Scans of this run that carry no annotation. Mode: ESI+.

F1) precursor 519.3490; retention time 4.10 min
100.118 100
132.107 16
161.101 8
173.131 10
185.132 9
187.150 11
203.146 9
211.150 13
233.156 14
242.155 6
245.185 8
247.181 59
248.186 9
275.176 64
276.177 12
388.259 16
389.257 7
473.325 15

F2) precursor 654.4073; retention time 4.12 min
200.104 72
211.145 21
214.157 12
215.138 19
285.156 100
286.159 15
296.198 76
297.202 16
313.185 15
381.247 55
384.224 60
385.227 17
469.278 36
523.325 14
526.300 12
611.352 18
612.409 31
613.409 12

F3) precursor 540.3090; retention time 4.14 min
126.031 2
127.037 9
167.146 4
185.099 100
186.105 26
187.093 3
229.088 6
230.096 15
236.123 5
245.086 2
403.239 2

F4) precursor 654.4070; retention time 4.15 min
200.103 70
211.145 26
215.141 19
285.156 45
296.196 100
297.199 20
299.171 95
381.248 55
382.254 19
384.222 40
398.237 67
399.242 22
483.292 30
509.306 36
594.359 20
611.354 25
612.408 47
613.414 21

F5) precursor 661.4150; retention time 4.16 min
211.147 18
214.119 48
214.156 22
215.139 26
228.136 40
296.197 94
299.170 41
313.186 100
381.249 43
398.236 38
399.241 18
412.254 58
483.297 28
497.305 28
509.307 30
612.407 24
613.407 18
625.365 22

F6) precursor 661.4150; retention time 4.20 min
200.103 66
214.156 20
215.140 23
228.134 17
296.197 68
299.171 100
300.174 17
313.185 19
381.249 79
398.238 80
399.242 18
483.292 53
509.310 21
523.324 19
608.374 18
612.406 50
613.413 23
625.368 29

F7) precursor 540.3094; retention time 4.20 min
127.036 12
131.019 4
158.085 4
166.133 3
167.140 3
175.150 4
185.099 100
186.107 35
187.099 8
222.999 3
225.167 3
230.096 19
236.118 4
241.123 6
245.095 5
285.140 5
290.097 4
403.251 6

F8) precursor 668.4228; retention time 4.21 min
211.145 46
214.121 51
214.155 27
228.136 79
296.195 100
299.175 21
313.186 70
327.201 91
381.249 60
412.252 65
426.269 44
497.306 39
509.307 42
511.321 42
594.372 21
612.405 56
622.033 23
639.385 29

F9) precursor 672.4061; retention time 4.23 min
200.106 30
211.148 38
215.139 50
228.134 85
296.198 100
297.203 46
299.174 52
313.185 87
327.206 72
328.202 36
381.248 49
384.225 30
398.239 30
412.258 52
426.269 40
509.304 31
612.406 51
613.424 26

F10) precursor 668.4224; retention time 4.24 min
211.144 32
214.119 25
215.139 44
228.136 58
296.195 100
299.174 20
313.186 62
327.204 55
381.250 59
398.237 30
412.255 60
426.269 29
497.308 26
509.308 27
511.325 23
612.409 49
622.032 32
639.382 31

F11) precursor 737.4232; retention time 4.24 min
100.118 46
114.097 8
210.153 7
215.152 4
227.173 17
247.182 61
248.184 6
275.131 5
275.176 100
276.180 13
277.184 8
350.175 23
357.214 11
374.242 12
388.259 64
389.259 25
501.343 96
502.347 41

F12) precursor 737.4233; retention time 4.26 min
100.118 40
101.119 5
210.149 9
227.176 9
233.165 4
247.182 44
248.182 6
259.148 4
275.175 100
276.181 13
350.171 24
357.216 13
374.241 16
388.258 58
389.263 13
501.342 54
502.345 15
503.337 5

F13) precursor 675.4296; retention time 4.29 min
211.149 29
214.156 21
215.142 20
228.135 61
232.167 15
296.198 63
313.189 22
327.202 100
328.207 17
381.246 51
382.256 17
412.255 24
426.267 47
427.273 19
511.324 53
523.328 16
612.408 35
653.403 15

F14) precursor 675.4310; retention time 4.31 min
211.149 46
228.135 94
296.196 77
313.190 53
327.203 100
328.201 32
381.250 77
412.252 67
426.274 96
497.303 27
509.307 48
511.323 72
568.343 27
594.395 31
612.407 52
613.408 29
639.378 28
653.403 29

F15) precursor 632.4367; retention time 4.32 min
114.131 100
200.144 15
210.151 9
211.144 12
213.196 16
227.174 10
228.136 8
229.155 12
241.194 38
261.198 13
289.193 20
296.201 11
313.191 9
327.201 8
354.272 32
402.276 17
467.361 17
515.356 8

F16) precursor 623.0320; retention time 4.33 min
287.946 4
289.944 6
331.953 10
351.960 7
353.956 5
373.963 4
393.969 20
413.976 13
415.970 13
455.984 16
457.982 7
475.992 21
477.988 38
478.989 4
540.005 100
541.005 12
558.016 34
623.030 92

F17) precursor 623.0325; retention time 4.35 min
289.943 5
290.929 4
331.954 11
351.958 7
353.955 4
393.970 18
395.964 4
413.976 12
415.973 11
455.987 18
457.982 6
475.994 23
477.989 35
478.983 4
540.007 89
541.009 13
558.016 30
623.033 100

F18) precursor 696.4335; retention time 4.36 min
114.133 100
115.136 8
210.151 5
227.177 3
277.189 23
278.193 6
279.171 7
284.198 12
305.187 42
306.187 7
373.208 5
390.278 5
397.279 3
418.270 93
419.270 20
482.342 4
531.355 57
532.356 21

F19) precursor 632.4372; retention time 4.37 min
100.118 68
101.122 4
114.097 4
142.091 7
210.147 5
213.197 80
214.199 9
227.178 9
241.191 100
242.196 12
275.178 5
279.171 7
323.231 16
324.230 4
354.276 48
355.279 11
467.358 44
468.369 15

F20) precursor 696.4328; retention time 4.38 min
100.118 30
114.132 100
115.137 13
134.107 6
210.155 8
215.186 8
228.143 6
247.177 18
275.182 15
277.191 32
305.187 39
327.205 11
388.251 9
418.271 83
419.270 25
420.270 7
531.351 47
532.361 17

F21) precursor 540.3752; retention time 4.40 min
118.129 10
128.076 4
171.121 5
185.108 3
197.167 6
213.126 4
214.170 3
215.177 100
216.182 12
224.167 4
241.154 90
242.158 16
298.209 6
305.179 4
326.206 6
480.174 3
495.290 3
497.317 3

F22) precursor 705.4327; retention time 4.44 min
100.118 36
101.120 3
210.151 8
227.176 8
247.182 41
248.184 8
275.177 100
276.179 15
318.182 12
319.185 5
357.218 11
374.244 5
388.260 81
389.262 17
390.267 3
501.344 83
502.347 25
503.352 5

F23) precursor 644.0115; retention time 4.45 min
114.133 100
115.134 5
210.149 5
227.178 7
227.213 13
255.206 32
261.199 9
289.192 27
323.228 4
357.214 5
368.288 40
369.294 9
402.275 35
403.273 7
481.371 23
482.374 6
515.359 24
602.027 5

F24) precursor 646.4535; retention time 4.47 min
114.132 100
115.136 5
142.091 4
227.175 4
227.213 13
255.207 17
256.211 4
261.195 6
289.190 18
323.230 6
368.291 26
369.290 8
402.274 25
403.283 7
481.378 14
482.379 7
515.353 16
516.367 5

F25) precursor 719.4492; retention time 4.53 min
114.132 100
115.136 8
210.152 5
227.177 7
261.197 23
262.197 4
289.191 45
290.195 8
296.198 9
318.178 7
327.201 6
357.220 9
402.274 94
403.277 25
412.254 5
515.359 76
516.362 30
517.361 5

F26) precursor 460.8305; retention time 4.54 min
118.128 9
183.152 43
184.150 5
185.166 37
186.169 7
197.164 5
199.145 3
211.145 100
212.150 12
213.159 37
215.176 96
216.179 13
298.212 8
324.227 71
325.233 18
381.281 5
409.280 18
423.294 7

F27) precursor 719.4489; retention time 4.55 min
114.132 100
115.135 10
210.151 5
227.177 6
261.195 24
289.191 58
290.194 7
296.197 7
318.182 10
357.220 8
358.218 3
402.273 85
403.278 23
404.284 3
470.298 4
515.357 65
516.365 16
517.368 3

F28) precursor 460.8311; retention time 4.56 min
118.128 9
171.150 7
183.153 29
185.131 6
185.167 24
186.172 8
199.148 7
211.145 100
212.148 15
213.160 28
215.174 59
216.179 13
283.170 8
298.211 8
324.227 66
325.232 8
409.275 23
423.302 7

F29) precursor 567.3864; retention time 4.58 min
118.127 7
183.151 6
201.161 8
211.145 23
214.120 69
215.125 6
215.177 100
216.178 17
324.228 29
327.203 59
328.205 8
409.282 15
426.272 46
427.277 12
440.287 6
511.324 21
512.325 8
527.333 11

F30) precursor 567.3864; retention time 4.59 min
118.126 11
183.152 10
184.075 6
211.145 25
214.120 71
215.177 100
216.179 14
298.212 6
313.188 12
324.228 27
327.202 44
328.203 8
409.276 14
426.271 42
427.274 14
511.325 21
512.327 6
527.334 13

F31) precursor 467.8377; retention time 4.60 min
118.128 13
183.151 39
184.156 3
199.182 45
200.185 6
211.145 100
212.149 13
215.176 98
216.179 12
227.176 39
228.178 6
296.197 6
312.228 13
324.228 78
325.231 15
409.279 28
410.282 6
437.312 7

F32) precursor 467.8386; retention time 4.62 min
118.127 12
183.150 42
197.163 5
199.182 48
200.184 8
211.145 100
212.151 14
215.176 91
216.178 10
227.177 36
228.179 4
296.198 4
312.228 9
324.227 79
325.231 9
409.280 21
410.285 5
437.315 6

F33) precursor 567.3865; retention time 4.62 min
183.150 7
184.075 10
211.144 24
214.118 63
215.121 8
215.176 100
216.179 19
298.215 6
313.186 59
314.192 11
324.228 36
325.226 7
398.272 6
409.279 17
426.271 50
427.275 15
511.324 28
512.326 11

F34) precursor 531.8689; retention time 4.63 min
118.124 7
183.149 14
184.077 10
211.147 21
214.155 43
215.177 100
216.181 19
224.142 7
242.149 53
243.156 10
324.227 21
336.234 8
337.221 16
355.235 30
356.229 9
422.272 8
440.288 14
452.283 7

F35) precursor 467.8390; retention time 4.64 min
116.076 7
118.127 11
173.134 9
183.151 39
184.156 7
199.181 40
200.179 5
211.145 100
212.151 12
215.177 84
216.177 6
227.176 24
312.228 9
324.228 74
325.231 11
409.283 21
410.275 6
437.309 8

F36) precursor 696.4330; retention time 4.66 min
114.132 100
115.136 12
130.128 9
158.120 77
159.125 8
227.176 11
244.135 12
279.172 13
289.190 13
305.184 21
315.170 12
402.273 18
418.273 9
428.253 92
429.258 25
470.302 14
471.306 12
696.431 34

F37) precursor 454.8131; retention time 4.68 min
109.105 16
119.091 12
159.118 12
171.120 15
173.132 31
183.153 26
187.146 11
197.100 12
201.124 30
202.105 11
211.148 100
212.140 25
215.174 35
265.158 11
324.226 68
325.234 17
355.197 11
409.280 18

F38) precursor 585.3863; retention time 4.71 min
197.093 9
214.120 100
215.123 14
215.177 93
216.180 16
237.158 11
276.099 8
312.227 12
324.228 8
327.202 84
328.208 10
333.209 6
412.284 8
440.285 50
441.288 14
525.337 15
526.339 7
558.020 10

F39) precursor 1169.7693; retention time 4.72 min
152.055 2
164.928 2
185.105 2
193.090 2
213.119 2
218.914 2
244.133 2
336.175 2
353.240 2
409.274 2
499.152 2
515.252 2
527.326 2
618.258 2
763.798 2
793.274 2
1128.552 2
1169.768 100

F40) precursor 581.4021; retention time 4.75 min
118.126 4
183.149 6
197.168 6
211.109 8
211.144 18
215.176 100
216.180 10
228.136 68
229.138 5
324.228 18
341.219 52
342.223 10
409.280 11
426.303 7
454.301 31
455.307 11
539.355 20
540.354 8

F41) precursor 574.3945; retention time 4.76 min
118.128 8
211.147 18
214.120 70
215.124 10
215.177 100
216.180 17
255.170 9
324.200 10
324.226 22
325.231 7
327.203 61
328.208 15
409.281 22
412.295 10
440.283 38
441.287 11
525.336 25
526.352 8

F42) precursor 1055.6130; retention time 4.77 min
300.154 9
327.205 10
399.216 20
400.231 17
413.234 31
414.237 14
498.291 100
499.291 21
512.309 33
513.318 9
626.358 10
640.375 7
725.423 52
726.428 15
824.479 22
825.484 18
909.544 15
910.546 12

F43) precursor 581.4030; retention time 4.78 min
118.127 11
184.076 9
211.148 18
214.119 8
215.176 100
216.179 9
228.137 65
229.132 7
296.199 6
324.227 18
325.233 8
341.217 53
342.219 10
409.273 8
426.310 9
454.300 33
539.359 16
540.357 13

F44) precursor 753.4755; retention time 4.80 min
211.145 25
214.118 26
270.180 58
296.196 98
381.251 52
398.235 79
399.237 26
412.254 23
483.292 68
497.309 27
509.306 38
523.325 28
582.361 52
608.381 23
612.407 100
613.409 36
667.415 68
668.419 25

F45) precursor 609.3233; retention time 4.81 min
161.059 61
186.129 19
189.092 20
197.095 36
214.120 44
245.114 100
254.146 29
261.108 31
268.126 24
282.147 40
286.139 45
300.153 77
327.202 34
377.192 22
399.222 28
413.238 48
484.277 30
498.286 21

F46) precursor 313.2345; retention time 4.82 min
95.091 5
104.115 6
113.067 6
135.121 7
136.012 5
147.120 8
156.067 6
159.116 13
165.141 5
183.116 6
184.084 9
187.054 5
193.022 6
237.101 6
238.107 5
276.232 5
296.290 9
313.232 100

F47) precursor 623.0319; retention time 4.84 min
269.937 5
289.944 6
331.954 12
351.961 8
353.955 5
393.970 21
395.967 5
413.977 14
415.973 14
455.986 18
457.981 6
475.994 23
477.989 39
478.989 5
540.006 100
541.009 13
558.017 33
623.034 93

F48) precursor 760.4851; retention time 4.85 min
270.181 56
296.197 70
313.188 30
327.199 32
381.248 96
398.235 79
399.241 44
412.251 50
497.311 91
498.310 38
509.305 32
523.330 42
596.375 53
597.379 34
608.378 37
612.406 100
613.411 44
681.432 68

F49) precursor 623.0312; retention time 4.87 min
269.937 5
289.944 7
291.938 5
329.958 5
331.954 11
351.959 8
393.972 22
395.966 5
413.977 15
415.973 14
455.988 22
457.984 6
475.994 22
477.989 40
540.007 100
541.010 12
558.017 33
623.033 100

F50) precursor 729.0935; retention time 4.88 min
167.052 5
185.057 100
186.062 12
201.064 7
232.099 27
233.105 27
254.092 11
255.093 6
272.102 13
282.086 38
283.088 7
284.106 15
300.095 60
399.140 26
400.151 6
417.159 7
647.135 7
648.140 7

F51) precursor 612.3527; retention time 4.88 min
116.075 61
128.073 25
197.094 48
214.115 30
215.107 46
256.134 33
277.141 46
282.146 42
286.140 100
287.141 31
300.151 55
398.242 25
399.224 73
400.223 25
413.233 43
484.276 32
498.297 64
499.298 25

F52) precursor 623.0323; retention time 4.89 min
289.942 7
331.955 13
351.959 10
353.956 5
373.962 5
393.969 24
395.964 5
413.976 16
415.972 15
455.986 20
457.982 7
475.993 27
477.989 41
478.988 6
540.006 100
541.010 13
558.017 33
623.032 94

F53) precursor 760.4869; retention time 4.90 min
214.156 34
215.140 30
284.199 43
296.195 82
313.187 30
381.247 62
412.252 100
497.306 67
498.305 30
509.311 37
523.326 27
596.380 49
608.378 27
612.409 81
613.412 30
626.427 26
681.429 55
682.439 26

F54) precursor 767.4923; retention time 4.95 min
215.141 25
228.134 23
232.166 26
284.196 39
296.197 62
327.202 36
381.248 72
412.253 100
497.309 27
509.308 35
511.323 88
523.321 28
608.378 21
610.393 45
612.406 94
613.409 34
695.446 52
696.442 22

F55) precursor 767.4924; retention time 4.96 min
215.139 25
232.168 25
284.197 40
296.197 72
327.202 47
381.248 63
412.254 79
497.306 24
509.309 39
511.321 73
512.323 24
523.319 34
596.384 31
608.377 28
610.388 44
612.404 100
613.408 37
695.446 44

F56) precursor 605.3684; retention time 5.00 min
128.073 13
215.176 49
245.096 33
249.127 25
256.129 100
257.130 14
341.217 8
355.196 48
356.200 12
358.179 54
359.182 11
369.211 36
370.214 9
443.232 44
444.233 9
468.282 36
469.285 10
553.332 13

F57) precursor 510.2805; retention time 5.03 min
95.088 12
107.092 16
121.104 16
123.085 15
133.106 15
155.008 13
166.165 25
180.140 100
181.143 26
184.172 16
198.149 41
229.143 63
241.146 41
304.261 42
317.245 12
335.261 83
336.258 17
367.163 11

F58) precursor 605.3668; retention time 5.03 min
128.075 12
215.177 47
245.096 33
249.129 24
256.130 100
257.133 16
324.227 11
355.197 34
357.192 11
358.179 51
359.182 14
369.212 49
370.214 13
443.232 62
444.234 18
468.281 42
469.284 11
553.331 13

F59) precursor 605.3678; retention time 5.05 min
211.145 9
215.177 35
245.095 22
249.127 31
250.128 7
256.130 100
257.132 10
341.218 8
355.197 22
358.178 44
359.185 8
369.213 52
370.213 10
443.230 44
444.232 9
468.280 32
469.282 15
553.336 9

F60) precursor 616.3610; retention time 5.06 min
101.076 12
128.076 15
148.097 12
211.149 8
215.179 11
249.129 12
256.131 100
257.128 13
272.109 7
324.235 8
341.214 14
356.203 6
357.192 7
369.214 63
370.213 14
468.282 31
469.287 13
553.330 10

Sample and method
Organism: Trachymyrmex septentrionalis fungus garden with Trichoderma
Instrument: impact
Study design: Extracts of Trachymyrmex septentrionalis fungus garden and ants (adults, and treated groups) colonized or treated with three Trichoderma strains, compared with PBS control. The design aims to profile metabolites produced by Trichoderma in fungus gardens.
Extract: dichloromethane-methanol 2:1
Treatment: Trichoderma sp. JKS1921
Material: fungus garden
Dataset: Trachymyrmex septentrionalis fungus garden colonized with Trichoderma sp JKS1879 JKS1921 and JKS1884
